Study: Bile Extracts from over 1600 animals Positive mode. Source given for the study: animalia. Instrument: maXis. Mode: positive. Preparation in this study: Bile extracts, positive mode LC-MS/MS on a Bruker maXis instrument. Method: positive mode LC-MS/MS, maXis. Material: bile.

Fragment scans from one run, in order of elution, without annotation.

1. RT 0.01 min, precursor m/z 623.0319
269.939:5 289.946:7 290.929:4 291.940:5 329.959:4 331.954:12 351.960:10 352.948:5 353.952:5 393.971:24 395.968:4 413.976:15 415.973:14 455.988:21 457.984:8 475.994:23 477.989:39 478.983:5 540.006:100 541.012:12 558.015:32 623.032:96

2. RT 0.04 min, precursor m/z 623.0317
287.947:5 289.944:8 290.928:4 291.937:5 331.955:12 351.957:10 353.956:5 373.966:5 393.971:25 395.965:4 413.976:16 415.972:14 455.990:22 457.982:7 475.993:26 477.989:40 478.990:4 540.006:100 541.010:14 558.018:37 559.019:5 623.030:87

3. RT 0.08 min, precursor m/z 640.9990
416.664:11 517.988:9 539.982:13 582.009:18 601.995:75 602.027:100 602.998:16 640.994:14

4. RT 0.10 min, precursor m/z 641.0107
601.963:47 602.024:100 602.973:14 603.031:38

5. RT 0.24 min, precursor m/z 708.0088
158.968:32 160.960:4 204.964:6 226.952:100 227.963:9 228.943:4 242.928:41 272.940:14 288.922:20 290.908:4 294.930:8 304.894:5 306.893:4 362.919:10 378.896:8 430.857:5 430.900:8 602.014:4 622.033:4 644.006:7

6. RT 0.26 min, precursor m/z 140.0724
95.077:5 110.064:31 125.052:7 138.030:11 138.059:100 140.073:5

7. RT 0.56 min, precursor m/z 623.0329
269.939:6 287.948:4 289.943:8 290.931:5 311.947:5 329.956:5 331.953:12 333.947:5 351.959:8 353.958:5 373.963:5 393.970:26 413.976:16 415.971:15 455.987:22 457.982:5 475.991:25 477.989:37 540.006:100 541.010:11 558.017:34 623.033:86

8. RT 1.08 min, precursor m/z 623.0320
245.938:4 287.945:5 289.943:9 290.927:5 291.942:5 331.954:13 351.957:9 353.954:5 393.971:24 411.979:4 413.978:15 415.973:15 455.985:22 457.984:9 475.994:24 477.990:40 478.987:5 540.006:100 541.008:12 558.020:36 559.021:4 623.032:96

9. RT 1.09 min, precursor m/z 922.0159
387.126:4 421.023:4 588.781:4 643.987:7 789.997:6 922.017:100

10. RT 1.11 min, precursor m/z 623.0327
125.996:5 287.948:5 289.945:7 290.929:5 331.953:14 333.951:5 351.961:8 353.957:5 373.966:5 393.971:25 395.964:5 413.977:18 415.974:14 455.987:21 457.983:7 475.992:23 477.990:40 478.988:6 540.005:100 541.007:13 558.018:37 623.032:93

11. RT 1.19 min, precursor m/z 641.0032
349.036:12 582.009:15 601.921:11 602.031:100 603.015:20 641.008:15

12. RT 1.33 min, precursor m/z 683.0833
143.093:4 167.032:6 339.204:4 539.988:5 540.020:11 602.017:4 621.908:18 622.028:100 623.039:17

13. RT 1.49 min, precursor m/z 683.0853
164.925:5 415.978:4 477.979:6 540.014:9 602.028:4 621.842:5 622.030:100 623.001:11 623.038:15 624.049:4

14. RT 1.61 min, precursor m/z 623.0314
269.940:5 287.946:5 289.946:8 290.930:6 331.953:15 349.965:5 351.960:8 353.952:5 373.964:6 393.970:25 395.967:6 413.977:18 415.974:14 455.988:25 457.985:9 475.992:24 477.989:42 478.981:6 540.007:100 541.012:14 558.018:33 623.032:96

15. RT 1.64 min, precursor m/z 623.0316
125.995:4 287.947:6 289.941:8 290.930:5 329.960:6 331.953:13 351.959:10 353.957:5 373.962:6 393.972:25 395.967:5 413.977:16 415.975:15 455.988:22 457.984:8 475.994:27 477.988:44 478.980:5 540.005:100 541.010:13 558.016:35 623.032:95

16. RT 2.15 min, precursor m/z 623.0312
269.939:4 287.949:6 289.945:8 290.930:4 311.948:5 331.954:14 351.959:8 353.956:6 393.971:25 395.966:5 413.977:16 415.972:15 455.987:20 457.981:5 475.996:27 477.990:41 478.982:5 540.005:100 541.006:12 558.017:32 559.023:5 623.032:97

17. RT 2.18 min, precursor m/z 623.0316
269.939:5 287.951:5 289.944:8 290.927:5 329.958:5 331.955:13 351.959:8 353.958:6 393.969:23 395.968:5 413.976:16 415.969:14 455.986:21 457.977:6 475.994:23 477.990:41 478.990:5 540.006:100 541.008:12 558.017:35 559.017:5 623.033:94

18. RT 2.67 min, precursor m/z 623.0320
125.996:4 289.943:6 290.929:4 291.939:4 329.961:5 331.955:11 351.959:9 353.957:5 373.965:5 393.970:24 395.969:4 413.976:14 415.972:15 455.987:19 457.983:7 475.993:25 477.990:37 478.989:5 540.005:100 541.009:12 558.017:34 623.031:93

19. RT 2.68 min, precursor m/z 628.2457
126.026:40 148.009:13 161.098:13 163.115:13 189.129:15 208.066:100 225.132:16 227.143:18 239.144:24 243.142:13 247.165:13 286.111:30 315.209:18 333.225:70 334.225:24 350.140:13 351.230:86 352.237:25 369.242:37 458.237:37 476.242:54 494.259:20

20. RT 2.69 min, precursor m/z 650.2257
148.006:100 149.012:10 193.105:7 333.237:7 351.233:23 374.212:13 409.229:9 427.225:8 480.212:11 498.222:33 499.224:14 500.228:7 516.243:13 532.190:11 534.242:29 535.235:12 536.214:8 550.204:7 550.254:7 552.275:22 553.272:9 570.277:9

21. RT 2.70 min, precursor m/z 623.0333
269.936:4 287.948:5 289.946:9 291.938:5 309.953:4 331.953:13 333.950:5 351.960:9 353.957:6 393.970:25 395.968:4 413.977:17 415.973:15 455.988:19 457.984:7 475.992:22 477.990:43 478.986:6 540.007:100 541.007:14 558.017:35 623.031:92

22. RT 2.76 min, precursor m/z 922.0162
301.071:16 534.226:4 570.203:4 570.231:5 922.013:100

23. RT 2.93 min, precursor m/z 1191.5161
337.248:9 460.255:30 461.256:13 462.265:100 463.270:37 464.273:8 478.249:11 480.276:55 481.270:16 498.280:4

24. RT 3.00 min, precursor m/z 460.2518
105.075:26 126.026:70 131.091:36 133.105:22 145.105:34 147.122:34 157.104:58 159.122:100 161.136:31 171.121:21 189.126:41 191.148:21 197.135:27 199.149:29 208.068:43 209.132:25 211.148:49 225.161:25 235.149:21 317.231:22 319.238:24 335.238:29

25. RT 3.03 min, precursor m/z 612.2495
126.027:100 148.009:24 161.132:18 197.135:30 199.153:20 208.066:74 211.150:19 225.163:21 227.148:30 307.241:21 317.224:20 335.234:92 336.233:21 343.263:42 351.233:20 353.249:59 354.254:27 371.253:27 460.249:66 461.258:27 462.262:31 478.263:60

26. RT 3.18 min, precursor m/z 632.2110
148.008:100 166.018:7 375.224:12 393.235:8 460.223:13 482.230:32 500.241:17 501.241:9 516.235:14 518.253:28 532.237:7 534.245:40 535.237:9 535.268:8 536.265:63 537.268:18 550.204:11 552.216:15 552.255:22 553.240:8 554.240:10 554.281:9

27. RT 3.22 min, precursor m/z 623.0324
269.937:5 289.943:8 290.928:4 291.938:4 329.958:5 331.953:13 351.963:10 353.956:6 373.964:4 393.971:23 395.969:5 413.976:16 415.973:14 455.988:21 457.984:7 475.992:23 477.990:41 478.987:5 540.006:100 541.011:12 558.018:34 623.031:93

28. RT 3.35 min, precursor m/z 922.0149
223.138:5 255.071:4 474.243:5 503.180:5 511.265:5 518.267:5 519.254:6 789.952:6 922.013:100

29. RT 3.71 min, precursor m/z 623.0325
269.937:6 287.947:5 289.944:8 329.957:6 331.953:13 333.951:6 351.960:9 373.965:5 393.971:27 395.962:5 413.975:16 415.973:16 455.988:20 457.980:7 475.994:24 477.988:41 478.988:5 540.006:100 541.012:11 558.017:34 559.021:5 623.031:93

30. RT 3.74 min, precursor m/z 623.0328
125.997:5 269.937:4 287.951:8 289.945:8 331.954:12 333.950:4 351.960:11 353.956:5 393.971:24 395.964:5 413.976:16 415.973:14 455.988:23 457.987:6 475.994:23 477.990:40 478.983:5 540.006:100 541.011:12 558.017:32 623.032:89
